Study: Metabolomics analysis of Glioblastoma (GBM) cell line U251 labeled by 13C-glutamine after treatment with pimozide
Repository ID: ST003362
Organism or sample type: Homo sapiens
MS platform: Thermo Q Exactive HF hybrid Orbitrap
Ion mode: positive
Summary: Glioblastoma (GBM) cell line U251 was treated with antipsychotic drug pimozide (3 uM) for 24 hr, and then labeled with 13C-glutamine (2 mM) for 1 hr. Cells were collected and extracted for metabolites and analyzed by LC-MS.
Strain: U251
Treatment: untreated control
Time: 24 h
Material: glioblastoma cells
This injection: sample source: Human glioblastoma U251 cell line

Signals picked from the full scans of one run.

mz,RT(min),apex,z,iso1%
244.027,6.88,7.9e5,-,-
112.112,6.88,7.0e5,-,-
258.043,6.88,4.9e5,-,-
72.081,6.88,2.6e5,-,-
299.088,6.88,2.4e5,-,-
285.129,6.88,2.1e5,-,-
208.916,6.88,1.5e5,-,-
311.146,6.88,1.7e5,-,-
318.068,6.89,2.9e5,-,-
128.017,6.89,2.6e5,-,-
185.960,6.89,4.4e5,-,-
373.947,6.90,2.2e5,-,-
91.058,6.90,1.7e5,-,-
305.960,6.90,8.2e5,-,-
351.997,6.90,5.4e5,-,-
387.963,6.90,5.2e5,-,-
210.017,6.90,5.0e5,-,-
333.991,6.90,4.2e5,-,-
149.993,6.90,3.7e5,-,-
171.981,6.90,2.6e5,-,-
483.981,6.90,2.6e5,-,-
551.969,6.90,2.0e5,-,-
332.084,6.90,1.9e5,-,-
523.937,6.90,1.7e5,-,-
219.063,6.90,1.6e5,-,-
319.975,6.90,1.2e6,-,-
251.988,6.90,1.2e6,-,-
237.973,6.90,9.0e5,-,-
216.022,6.90,6.6e5,-,-
366.011,6.90,5.1e5,-,-
166.053,6.90,4.9e5,-,-
401.979,6.90,4.3e5,-,-
469.966,6.90,3.6e5,-,-
455.950,6.90,2.3e5,-,-
393.080,6.90,1.8e5,-,-
298.024,6.91,9.9e5,-,-
188.035,6.91,6.1e5,-,-
537.954,6.91,2.3e5,-,-
371.099,6.91,2.1e5,-,-
357.061,6.91,1.8e5,-,-
202.006,6.91,4.8e5,-,-
349.117,6.91,2.2e5,-,-
433.999,6.91,5.1e5,-,-
448.014,6.91,3.8e5,-,-
275.059,6.91,2.5e5,-,-
459.108,6.91,2.1e5,-,-
285.012,6.91,2.1e5,-,-
583.990,6.91,2.0e5,-,-
433.142,6.91,1.7e5,-,-
311.025,6.91,1.6e5,-,-
247.035,6.92,2.1e5,-,-
78.403,6.92,1.7e5,-,-
343.045,6.92,2.2e5,-,-
380.027,6.92,2.1e5,-,-
391.121,6.92,5.4e5,-,-
367.991,6.92,4.1e5,-,-
517.980,6.92,3.6e5,-,-
329.993,6.92,3.2e5,-,-
613.998,6.92,3.2e5,-,-
315.977,6.92,3.0e5,-,-
516.002,6.92,2.9e5,-,-
373.056,6.92,2.5e5,-,-
387.072,6.92,2.2e5,-,-
382.006,6.92,1.2e6,-,-
531.997,6.92,6.0e5,-,-
478.025,6.92,5.6e5,-,-
560.026,6.92,2.9e5,-,-
305.069,6.92,2.8e5,-,-
628.014,6.92,2.2e5,-,-
464.009,6.92,8.4e5,-,-
102.055,6.92,8.0e5,-,-
396.022,6.93,1.2e6,-,-
599.984,6.93,2.7e5,-,-
421.132,6.93,1.0e6,-,-
180.003,6.93,1.0e6,-,-
74.060,6.93,7.7e5,-,-
449.994,6.93,6.2e5,-,-
546.014,6.93,5.0e5,-,-
410.037,6.93,3.9e5,-,-
301.007,6.93,2.0e5,-,-
142.047,6.93,3.2e5,-,-
489.118,6.93,2.3e5,-,-
64.855,6.94,2.6e5,-,-
67.190,6.94,1.8e5,-,-
62.857,6.94,1.5e5,-,-
378.068,6.94,4.2e5,-,-
221.018,6.94,6.9e5,-,-
484.053,6.94,4.8e5,-,-
580.071,6.94,2.5e5,-,-
498.069,6.95,9.8e5,-,-
444.097,6.95,8.2e5,1,15
364.052,6.95,7.9e5,-,-
512.085,6.95,7.0e5,-,-
297.068,6.95,5.7e5,-,-
302.073,6.95,4.8e5,-,-
64.857,6.95,3.9e5,-,-
566.055,6.95,2.7e5,-,-
66.774,6.95,2.4e5,-,-
271.959,6.95,2.3e5,-,-
537.194,6.95,5.1e5,-,-
